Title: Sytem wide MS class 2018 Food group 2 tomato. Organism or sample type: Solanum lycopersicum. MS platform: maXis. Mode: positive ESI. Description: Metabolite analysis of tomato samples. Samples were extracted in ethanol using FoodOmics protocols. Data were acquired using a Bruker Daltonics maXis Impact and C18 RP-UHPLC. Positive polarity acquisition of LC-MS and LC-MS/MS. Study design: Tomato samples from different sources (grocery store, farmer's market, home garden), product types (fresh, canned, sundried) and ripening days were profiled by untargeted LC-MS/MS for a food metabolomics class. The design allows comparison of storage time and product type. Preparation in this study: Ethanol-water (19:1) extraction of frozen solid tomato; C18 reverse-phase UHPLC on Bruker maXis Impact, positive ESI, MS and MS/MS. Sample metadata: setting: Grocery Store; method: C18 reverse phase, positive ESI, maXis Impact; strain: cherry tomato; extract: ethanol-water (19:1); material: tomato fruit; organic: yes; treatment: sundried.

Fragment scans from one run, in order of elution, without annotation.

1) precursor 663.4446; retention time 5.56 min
#ProductMz Abundance
331.1873 40
333.2011 49
335.2213 125
353.2296 999
354.2329 225

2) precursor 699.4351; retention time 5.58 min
#ProductMz Abundance
335.2145 56
351.1827 87
353.2294 477
354.2327 87
367.2047 65
369.1957 999
370.2004 166
371.1921 49
375.2068 67
387.2029 677
388.2083 102
696.4354 321
697.4410 157
699.4409 94

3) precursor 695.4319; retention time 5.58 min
#ProductMz Abundance
351.1892 72
353.2296 540
354.2361 135
363.2248 72
363.2487 117
365.1864 171
367.2087 111
369.1963 688
370.2019 64
387.2048 460
388.2112 61
692.4067 173
693.4182 999
695.4331 982

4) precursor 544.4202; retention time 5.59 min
#ProductMz Abundance
107.0844 584
109.1011 574
125.0970 999
137.0970 850
143.1068 983
145.1021 808
149.0958 595
155.1065 659
159.1161 850
161.1313 542
203.1434 638
307.2293 659
455.3524 569
541.3206 744

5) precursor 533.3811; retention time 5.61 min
#ProductMz Abundance
135.0779 58
184.0740 173
345.2392 53
530.3573 70
531.3646 999
533.3798 806

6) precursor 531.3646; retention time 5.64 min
#ProductMz Abundance
109.1020 42
184.0736 133
345.2397 62
387.2026 46
529.3438 264
531.3661 999

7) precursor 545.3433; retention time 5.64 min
#ProductMz Abundance
125.0969 86
135.1157 60
137.0950 63
163.1133 70
165.1260 63
201.1657 67
217.1540 61
221.1527 71
431.3199 114
543.3278 248
545.3450 999

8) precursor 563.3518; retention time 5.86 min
#ProductMz Abundance
545.3420 80
547.3554 34
560.3226 47
561.3385 517
563.3574 999

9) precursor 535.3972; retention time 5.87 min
#ProductMz Abundance
86.0979 8
104.1068 48
124.9997 13
184.0737 168
185.0744 9
532.3710 38
533.3787 87
535.3960 999

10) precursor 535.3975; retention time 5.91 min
#ProductMz Abundance
104.1067 110
184.0735 472
185.0751 60
258.1127 63
532.3690 879
533.3800 999
535.3953 299

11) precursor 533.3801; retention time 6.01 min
#ProductMz Abundance
104.1078 42
184.0732 208
531.3646 441
533.3807 999

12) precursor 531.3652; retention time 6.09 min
#ProductMz Abundance
86.0974 19
104.1067 55
125.0014 16
184.0735 204
513.3564 17
515.3681 14
529.3480 214
531.3661 999

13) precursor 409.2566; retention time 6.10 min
#ProductMz Abundance
217.0803 162
247.0877 96
353.2299 59
407.2357 61
409.2560 999

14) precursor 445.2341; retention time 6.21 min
#ProductMz Abundance
269.1338 86
283.1516 261
391.2429 47
392.2491 46
409.2561 999
410.2619 157
411.2597 42
443.2385 47
445.2317 92

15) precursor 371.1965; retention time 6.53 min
#ProductMz Abundance
195.1001 72
209.1154 137
243.0829 40
261.1019 51
276.2375 50
294.2426 69
330.2227 53
335.2195 999
336.2240 138
351.1846 97
369.1948 82
371.1960 41

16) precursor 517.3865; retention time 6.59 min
#ProductMz Abundance
104.1091 17
123.1160 18
184.0743 78
245.0596 40
337.2727 27
457.2337 26
473.2026 16
514.3562 46
515.2824 19
515.3707 218
517.3873 999

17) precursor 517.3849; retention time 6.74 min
#ProductMz Abundance
124.9997 48
184.0732 435
514.3586 34
515.3699 665
517.3859 999

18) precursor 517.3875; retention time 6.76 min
#ProductMz Abundance
124.9989 48
184.0732 470
461.2096 45
515.3702 999
517.3838 276

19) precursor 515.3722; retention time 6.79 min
#ProductMz Abundance
104.1072 201
124.9999 74
184.0734 999
502.3297 53

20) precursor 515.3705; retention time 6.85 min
#ProductMz Abundance
104.1074 42
121.1022 16
124.9993 31
135.1186 14
184.0731 256
261.2226 13
337.2727 14
457.2328 19
502.3378 12
513.3551 184
515.3698 999

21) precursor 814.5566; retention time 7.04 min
#ProductMz Abundance
104.1072 155
459.2483 542
460.2536 132
518.3220 999
519.3251 299

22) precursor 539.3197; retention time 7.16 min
#ProductMz Abundance
104.1080 19
107.0867 7
135.1176 10
146.9806 13
149.1323 8
175.1475 6
247.2344 6
265.2458 6
337.2056 7
339.2894 16
377.2605 7
441.2361 7
485.2624 110
539.3190 999

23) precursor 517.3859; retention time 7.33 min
#ProductMz Abundance
184.0742 13
497.3588 8
499.3688 6
514.3529 7
515.3030 14
515.3710 119
517.3860 999

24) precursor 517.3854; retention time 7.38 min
#ProductMz Abundance
184.0711 68
437.2041 28
497.3608 41
498.3563 26
514.3626 55
515.3695 437
517.3871 999

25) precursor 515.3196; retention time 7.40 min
#ProductMz Abundance
477.1923 26
513.3561 242
515.3186 999

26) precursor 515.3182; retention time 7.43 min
#ProductMz Abundance
171.1015 37
477.1950 47
497.3658 53
498.3744 37
512.3414 41
513.3527 481
515.3188 999

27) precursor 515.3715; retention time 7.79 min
#ProductMz Abundance
513.3546 377
513.3946 133
515.3719 999

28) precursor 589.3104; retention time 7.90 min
#ProductMz Abundance
123.1155 82
157.0873 100
175.0997 69
333.0661 68
409.3448 270
410.3518 108
411.3599 97
469.3522 168
470.3585 67
471.3616 79
491.3333 999
492.3387 292
587.5478 201
589.3126 356

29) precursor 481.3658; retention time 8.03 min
#ProductMz Abundance
123.1175 20
481.3654 999

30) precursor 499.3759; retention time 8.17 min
#ProductMz Abundance
273.1783 37
385.1522 40
441.2213 189
442.2225 49
497.2792 795
497.3637 362
499.3751 999
